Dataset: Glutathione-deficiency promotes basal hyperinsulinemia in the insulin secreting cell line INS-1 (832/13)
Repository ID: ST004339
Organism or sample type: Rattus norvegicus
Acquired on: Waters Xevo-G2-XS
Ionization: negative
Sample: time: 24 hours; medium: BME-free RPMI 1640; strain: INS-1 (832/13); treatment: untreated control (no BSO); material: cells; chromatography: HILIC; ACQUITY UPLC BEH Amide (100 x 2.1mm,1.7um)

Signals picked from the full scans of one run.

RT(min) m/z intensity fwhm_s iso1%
6.75 405.152 2.4e4 2 17
6.75 243.099 8.9e3 2 14
6.75 396.116 1.1e4 3 16
6.75 130.086 6.1e3 16 11
6.76 321.165 6.6e3 2 -
6.76 238.094 5.2e3 8 -
6.76 396.112 1.2e4 3 -
6.77 237.090 5.6e4 16 -
6.77 349.125 7.6e3 3 -
6.77 544.187 6.7e3 3 -
6.77 508.146 5.7e3 3 32
6.78 305.131 8.6e3 5 -
6.78 398.128 2.4e4 5 15
6.78 286.141 7.5e3 2 -
6.79 304.115 4.3e4 3 -
6.79 185.056 8.9e3 3 -
6.80 240.870 1.4e4 5 -
6.80 238.869 9.1e3 6 -
6.80 234.870 7.4e3 3 -
6.80 162.892 5.8e3 5 -
6.80 242.873 5.6e3 6 -
6.80 236.870 5.2e3 5 -
6.81 175.035 2.3e4 2 -
6.81 237.870 7.9e3 5 -
6.81 203.066 7.4e3 3 -
6.82 522.206 6.4e3 5 -
6.82 225.166 5.2e3 4 -
6.83 280.105 2.7e4 10 13
6.83 94.979 1.3e4 24 -
6.83 391.135 1.1e4 3 20
6.84 366.122 1.8e4 3 14
6.84 534.096 7.8e3 3 22
6.84 255.232 6.8e3 16 -
6.84 232.925 6.7e3 7 -
6.84 335.145 5.5e3 4 -
6.85 436.227 1.2e4 4 -
6.85 421.075 2.9e4 4 13
6.85 219.063 9.3e3 3 15
6.86 420.162 7.1e3 3 -
6.86 633.320 6.8e3 3 39
6.87 558.064 2.4e4 3 17
6.87 478.178 7.7e3 2 -
6.87 260.089 5.7e3 8 -
6.87 204.050 2.0e4 4 11
6.87 478.187 8.2e3 4 -
6.87 428.055 6.0e3 3 -
6.88 306.083 3.9e4 6 -
6.88 203.067 1.8e4 2 -
6.88 186.039 1.0e4 5 -
6.88 424.031 8.0e3 3 -
6.88 406.019 7.3e3 3 22
6.88 471.106 6.0e3 2 21
6.89 343.090 1.1e4 3 -
6.89 601.278 7.6e3 3 61
6.89 477.189 2.9e4 3 -
6.89 560.257 1.4e4 2 -
6.89 508.143 1.3e4 3 21
6.89 448.166 7.5e3 3 -
6.89 919.366 6.9e3 2 93
6.90 693.293 2.7e4 2 28
6.90 694.296 7.7e3 3 25
6.90 476.192 6.9e3 3 -
6.90 469.164 1.9e4 3 21
6.90 458.225 7.1e3 3 30
6.91 864.418 6.6e3 3 89
6.91 442.150 5.8e3 5 -
6.92 212.223 1.1e4 45 -
6.92 489.149 1.0e4 3 24
6.92 196.994 1.2e4 14 -
6.92 229.082 1.2e4 3 -
6.92 391.148 9.5e3 3 21
6.92 266.087 5.7e3 13 -
6.93 154.946 1.8e4 14 -
6.93 246.071 1.3e4 4 -
6.93 391.144 9.5e3 3 21
6.93 232.925 7.6e3 4 -
6.93 172.958 3.6e4 5 -
6.93 429.058 8.8e3 3 14
6.94 462.177 3.4e4 2 -
6.94 171.006 1.5e4 3 -
6.95 239.017 9.9e3 3 -
6.95 426.154 5.1e3 3 30
6.96 334.124 1.5e4 2 15
6.96 218.067 5.8e3 3 -
6.96 219.560 7.8e4 3 22
6.96 440.345 6.5e4 2 12
6.96 477.190 4.4e4 1 -
6.96 396.142 2.3e4 2 24
6.96 440.516 1.6e4 2 33
6.96 197.566 1.1e4 2 23
6.96 325.184 6.3e3 17 -
6.97 248.973 9.2e3 54 -
6.97 476.193 9.1e3 2 -
6.97 480.128 8.9e3 2 -
6.97 302.068 8.3e3 2 -
6.97 526.170 6.8e3 3 -
6.97 191.018 5.5e3 1 -
6.97 599.198 5.1e3 2 -
6.97 291.084 1.3e4 1 -
6.97 435.122 6.4e3 1 -
6.97 432.092 6.1e3 1 -
6.98 252.914 2.4e4 3 -
6.98 175.936 1.1e4 3 -
6.98 156.926 1.9e4 3 -
6.99 236.882 3.2e4 3 -
6.99 344.005 7.0e3 3 -
6.99 216.907 3.1e4 3 -
6.99 880.019 1.9e4 2 25
6.99 782.053 8.5e3 3 -
7.00 79.956 6.6e4 3 -
7.00 760.072 6.2e4 2 21
7.00 196.923 2.9e4 3 -
7.00 97.612 2.2e4 2 -
7.00 660.003 2.0e4 3 -
7.00 176.918 1.6e4 3 -
7.00 97.958 1.4e4 3 -
7.00 558.302 1.0e4 2 -
7.00 1081.121 8.1e3 2 36
7.00 195.927 6.2e3 3 -
7.00 138.970 5.7e3 2 -
7.00 192.980 5.4e3 2 -
7.00 290.956 5.2e3 2 -
7.00 540.287 5.2e4 3 3
7.00 540.479 1.2e4 2 -
7.00 134.046 5.3e3 3 10
7.01 408.011 9.7e3 3 13
7.01 562.034 7.5e3 5 -
7.01 563.364 6.6e3 2 -
7.01 426.023 6.2e3 3 -
7.01 281.058 1.2e4 3 27
7.02 168.042 8.5e3 5 8
7.03 726.024 4.8e4 3 17
7.03 485.109 1.6e4 3 20
7.04 303.033 4.9e4 3 28
7.04 494.047 3.8e4 3 13
7.04 482.957 2.7e4 3 11
7.04 202.071 2.6e4 3 -
7.04 727.995 8.1e3 3 25
7.04 111.019 6.5e3 3 -
7.04 709.026 5.3e3 2 -
7.04 806.998 6.9e4 2 17
7.04 1010.082 2.7e4 3 29
7.04 612.098 1.3e4 2 -
7.04 635.067 1.1e4 6 22
7.04 704.042 8.2e3 3 19
7.04 748.006 6.9e3 3 21
7.04 666.042 6.8e3 4 25
7.05 607.337 3.7e4 3 -
7.05 610.869 2.0e4 3 -
7.05 612.230 1.9e4 3 -
7.05 611.039 1.4e4 3 -
7.05 635.061 1.2e4 6 21
7.05 617.056 8.9e3 3 42
7.05 405.151 6.9e3 2 -
7.05 384.985 5.4e4 3 9
7.05 403.198 5.1e4 2 5
7.05 607.957 4.7e4 3 -
7.05 606.761 4.4e4 3 -
7.05 809.156 3.4e4 2 27
7.05 403.362 1.4e4 2 -
7.05 609.190 7.6e3 2 -
7.05 609.326 6.0e3 2 -
7.05 362.004 5.7e3 3 -
7.05 644.031 5.3e3 3 -
7.06 300.354 8.2e3 3 -
7.06 710.049 1.2e4 4 23
7.07 333.058 3.6e4 4 10
7.07 954.061 1.6e4 2 33
7.07 464.951 1.6e4 2 -
7.07 642.892 1.3e4 2 -
7.07 837.405 1.3e4 3 88
7.07 441.970 1.2e4 2 32
7.07 952.094 6.6e3 2 36
7.07 845.974 6.2e3 3 -
7.07 449.134 5.9e3 3 25
7.07 867.960 5.3e3 2 -
7.07 544.918 5.3e3 2 -
7.07 239.173 4.1e4 2 -
7.07 158.924 2.4e4 2 -
7.07 240.895 2.3e4 3 -
7.07 260.872 1.8e4 3 -
7.07 298.856 8.2e3 2 12
7.07 316.867 7.0e3 2 -
7.07 220.879 6.3e3 3 -
7.07 478.788 5.4e3 2 -
7.09 480.963 7.6e4 2 14
7.09 421.369 4.0e4 2 -
7.09 323.355 3.4e4 3 6
7.09 293.135 1.1e4 4 -
7.09 584.908 7.7e3 3 -
7.09 671.011 4.3e4 2 19
7.09 707.031 3.6e4 3 20
7.09 689.020 2.7e4 2 21
7.09 306.048 1.6e4 3 -
7.09 280.022 1.0e4 4 -
7.09 345.009 1.0e4 4 -
7.09 211.001 9.4e3 3 -
7.10 647.323 4.1e4 3 -
7.10 173.009 3.1e4 2 7
7.10 526.107 1.3e4 4 20
